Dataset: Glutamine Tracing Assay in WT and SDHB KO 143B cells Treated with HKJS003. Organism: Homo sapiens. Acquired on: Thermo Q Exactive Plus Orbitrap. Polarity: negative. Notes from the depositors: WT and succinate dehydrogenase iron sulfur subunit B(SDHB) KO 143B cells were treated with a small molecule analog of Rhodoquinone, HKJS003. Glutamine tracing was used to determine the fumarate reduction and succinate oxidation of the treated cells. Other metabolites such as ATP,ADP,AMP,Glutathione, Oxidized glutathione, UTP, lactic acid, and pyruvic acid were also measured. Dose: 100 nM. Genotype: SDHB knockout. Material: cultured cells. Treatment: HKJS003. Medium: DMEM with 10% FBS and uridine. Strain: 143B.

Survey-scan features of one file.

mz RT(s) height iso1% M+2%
134.071 588 1.0e5 - -
212.094 588 9.8e4 - -
108.055 588 9.6e4 - -
200.094 588 8.9e4 - -
200.057 588 8.1e4 - -
89.013 588 7.8e4 - -
174.078 588 7.5e4 - -
144.110 588 6.2e4 - -
158.071 588 6.0e4 - -
203.068 590 1.9e5 - -
152.985 590 1.3e5 - -
127.075 590 8.1e4 - -
438.180 590 7.3e4 - -
112.936 590 6.5e4 - -
213.149 590 6.5e4 - -
394.847 590 5.9e4 - -
111.008 590 5.6e4 - -
105.018 590 5.6e4 - -
96.972 591 2.2e5 - -
387.010 591 1.5e5 - -
208.084 593 1.3e5 - -
209.081 593 7.8e4 - -
72.008 593 6.2e4 - -
96.938 593 6.0e4 - -
130.094 593 5.6e4 - -
274.141 593 1.5e5 10 -
535.038 594 3.0e5 16 6
723.913 594 1.1e5 - -
626.935 594 7.8e4 - -
732.048 594 6.7e4 - -
198.898 594 6.2e4 - -
510.982 594 6.2e4 - -
546.969 594 5.8e4 - -
603.966 596 1.0e5 20 -
226.996 596 9.9e4 - -
264.971 596 9.1e4 - -
137.986 596 6.8e4 - -
392.904 596 6.0e4 - -
545.969 597 1.8e5 - -
625.935 597 1.8e5 - -
170.996 597 1.4e5 - -
264.473 597 1.1e5 - -
428.016 597 8.6e4 - -
286.478 597 8.2e4 33 -
427.021 597 6.7e4 - -
530.949 597 2.2e5 46 16
573.964 597 1.8e5 38 27
627.932 597 7.0e4 - -
509.977 598 3.7e5 - -
184.998 598 1.6e5 - -
74.992 598 1.3e5 - -
429.013 598 9.0e4 - -
281.979 598 7.5e4 - -
569.055 599 2.9e5 55 -
323.029 599 1.0e5 - -
282.522 599 8.6e4 40 -
663.025 599 5.9e4 - -
146.054 600 8.2e4 - -
563.033 600 8.1e4 - -
169.051 600 7.3e4 - -
137.046 600 6.9e4 - -
115.014 600 6.9e4 - -
203.093 600 6.5e4 - -
132.019 600 6.4e4 - -
99.044 600 5.9e4 - -
84.019 600 5.7e4 - -
685.007 600 1.2e5 - -
502.921 600 9.0e4 - -
664.974 601 1.6e5 - -
134.071 601 1.1e5 - -
96.964 601 1.1e5 - -
76.003 601 1.0e5 - -
587.031 601 9.8e4 20 -
151.050 601 7.4e4 - -
126.030 601 7.0e4 - -
135.067 601 6.4e4 - -
159.102 601 6.2e4 - -
110.975 601 6.0e4 - -
150.001 603 5.8e4 - -
272.000 603 4.9e5 - -
137.026 604 5.2e5 - -
190.048 604 1.2e5 - -
369.977 604 7.1e4 - -
354.839 604 7.7e4 - -
308.978 606 8.2e4 - -
192.061 606 8.0e4 - -
145.061 606 7.7e4 - -
193.065 606 5.9e4 - -
371.925 606 5.6e4 - -
111.008 606 5.5e4 - -
197.894 607 4.4e5 - -
362.051 607 8.3e4 - -
117.074 607 8.1e4 - -
319.044 609 4.5e5 9 -
96.965 609 8.7e4 - -
417.021 609 6.8e4 - -
145.086 609 6.1e4 - -
198.893 610 1.2e5 - -
179.884 610 9.2e4 - -
173.117 610 5.3e4 - -
194.900 611 2.2e5 - -
241.012 611 1.9e5 - -
476.959 611 1.4e5 - -
454.977 611 9.4e4 - -
585.214 611 9.2e4 35 -
337.000 611 7.6e4 - -
478.922 611 5.8e4 - -
574.937 611 5.4e4 - -
429.021 611 5.4e4 - -
349.054 612 2.2e5 - -
199.001 613 1.7e5 - -
571.199 613 9.4e4 34 -
742.069 613 6.4e4 - -
496.933 613 5.7e4 - -
416.966 613 1.6e5 13 -
601.244 614 1.1e5 37 -
500.986 614 7.5e4 18 -
563.114 615 4.9e5 21 5
445.016 615 3.0e5 12 -
378.981 615 1.9e5 - -
541.035 615 6.4e4 - -
430.098 616 2.0e5 - -
309.097 616 1.8e5 - -
425.081 616 1.6e5 - -
643.291 616 1.5e5 35 11
431.094 616 1.3e5 - -
89.013 616 6.8e4 - -
96.972 616 6.6e4 - -
443.017 616 5.6e4 - -
615.260 616 3.0e5 35 8
629.276 616 2.4e5 38 11
308.100 616 2.3e5 - -
291.087 616 5.7e4 - -
108.019 617 4.6e5 - -
93.008 617 3.3e5 - -
149.046 617 3.0e5 - -
187.062 617 2.9e5 - -
94.003 617 2.5e5 - -
138.066 617 2.3e5 - -
184.062 617 2.2e5 - -
158.046 617 1.9e5 - -
135.030 617 1.8e5 - -
164.046 617 1.8e5 - -
214.073 617 1.7e5 - -
108.056 617 1.5e5 - -
161.082 617 1.5e5 - -
166.061 617 1.5e5 - -
138.030 617 1.4e5 - -
188.057 617 1.4e5 - -
162.078 617 1.4e5 - -
146.054 617 1.3e5 - -
132.019 617 1.3e5 - -
174.066 617 1.3e5 - -
160.062 617 1.3e5 - -
200.094 617 1.2e5 - -
135.067 617 1.1e5 - -
196.062 617 1.1e5 - -
176.046 617 1.0e5 - -
174.078 617 9.9e4 - -
158.035 617 9.8e4 - -
137.046 617 9.6e4 - -
164.082 617 9.6e4 - -
159.030 617 8.6e4 - -
290.090 617 7.9e4 - -
203.057 617 7.8e4 - -
169.051 617 7.7e4 - -
172.051 617 7.6e4 - -
158.071 617 7.4e4 - -
205.072 617 7.2e4 - -
148.062 617 6.9e4 - -
182.046 617 6.6e4 - -
223.073 617 5.9e4 - -
306.908 617 5.7e4 - -
115.050 617 5.6e4 - -
406.078 618 6.7e4 - -
403.009 619 3.4e5 18 -
489.077 619 2.5e5 17 -
118.997 619 9.1e4 - -
525.193 619 6.5e4 - -
105.018 619 6.4e4 - -
85.998 619 5.4e4 - -
284.911 619 5.1e5 11 2
286.119 620 2.8e5 - -
287.116 620 1.6e5 - -
497.162 620 1.2e5 26 -
282.963 620 1.1e5 - -
370.979 620 1.0e5 - -
296.820 620 8.2e4 - -
281.102 620 7.9e4 - -
275.089 620 7.0e4 - -
130.094 620 5.4e4 - -
225.999 622 7.9e4 - -
226.942 622 7.5e4 - -
402.011 622 6.8e4 - -
177.041 622 5.6e4 - -
440.133 622 6.7e4 21 -
210.078 623 1.4e5 - -
191.057 623 1.2e5 - -
147.030 623 1.1e5 - -
178.061 623 1.1e5 - -
